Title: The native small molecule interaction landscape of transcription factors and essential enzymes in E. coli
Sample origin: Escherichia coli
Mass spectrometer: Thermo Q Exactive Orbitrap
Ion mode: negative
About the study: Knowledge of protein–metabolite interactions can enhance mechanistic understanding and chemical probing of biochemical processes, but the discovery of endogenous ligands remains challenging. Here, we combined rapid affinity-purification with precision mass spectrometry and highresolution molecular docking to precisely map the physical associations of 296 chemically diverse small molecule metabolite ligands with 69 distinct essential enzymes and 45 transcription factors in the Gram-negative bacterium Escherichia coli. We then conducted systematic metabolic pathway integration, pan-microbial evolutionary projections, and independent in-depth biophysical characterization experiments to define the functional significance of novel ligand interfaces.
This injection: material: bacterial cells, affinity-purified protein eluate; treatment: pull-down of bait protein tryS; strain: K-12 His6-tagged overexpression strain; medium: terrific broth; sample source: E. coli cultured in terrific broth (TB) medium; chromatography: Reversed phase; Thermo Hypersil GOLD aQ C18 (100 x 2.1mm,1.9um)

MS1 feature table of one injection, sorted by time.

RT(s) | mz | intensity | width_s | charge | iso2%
122 | 215.009 | 1.5e4 | 64 | - | -
124 | 350.870 | 5.5e4 | 46 | - | -
124 | 620.783 | 2.5e4 | 15 | - | -
124 | 640.779 | 2.0e4 | 27 | - | -
124 | 746.745 | 1.7e4 | 9 | - | -
125 | 456.834 | 2.9e4 | 53 | - | -
125 | 693.762 | 2.1e4 | 18 | - | -
125 | 946.662 | 1.8e4 | 26 | - | -
125 | 638.770 | 1.7e4 | 21 | - | -
125 | 293.176 | 1.4e4 | 80 | - | -
125 | 132.995 | 1.2e4 | 53 | - | -
126 | 673.765 | 2.1e4 | 33 | - | -
126 | 734.734 | 2.0e4 | 35 | - | -
126 | 375.869 | 1.7e4 | 24 | - | -
126 | 205.086 | 1.2e4 | 30 | - | -
126 | 355.872 | 1.1e4 | 10 | - | -
127 | 840.698 | 2.4e4 | 28 | - | -
127 | 562.798 | 2.3e4 | 54 | - | -
127 | 200.941 | 2.1e4 | 32 | - | -
127 | 320.872 | 1.7e4 | 69 | - | -
127 | 206.928 | 1.6e4 | 22 | - | -
127 | 159.084 | 1.5e4 | 53 | - | -
127 | 149.080 | 1.1e4 | 10 | - | -
127 | 229.071 | 9.7e3 | 10 | - | -
129 | 244.905 | 1.0e5 | 42 | - | -
129 | 204.912 | 7.8e4 | 36 | - | -
129 | 416.842 | 5.2e4 | 53 | - | -
129 | 150.063 | 1.3e4 | 17 | - | -
129 | 308.855 | 1.3e4 | 15 | - | -
129 | 356.000 | 1.2e4 | 10 | - | -
129 | 126.091 | 1.1e4 | 30 | - | -
130 | 178.933 | 6.6e4 | 38 | - | -
130 | 116.958 | 3.6e4 | 46 | - | -
130 | 522.806 | 2.8e4 | 45 | - | -
130 | 163.024 | 1.3e4 | 17 | - | -
131 | 242.883 | 1.6e4 | 56 | - | -
131 | 228.087 | 1.4e4 | 14 | - | -
131 | 668.761 | 1.2e4 | 15 | - | -
133 | 138.940 | 3.2e4 | 41 | - | -
133 | 628.770 | 2.7e4 | 47 | - | -
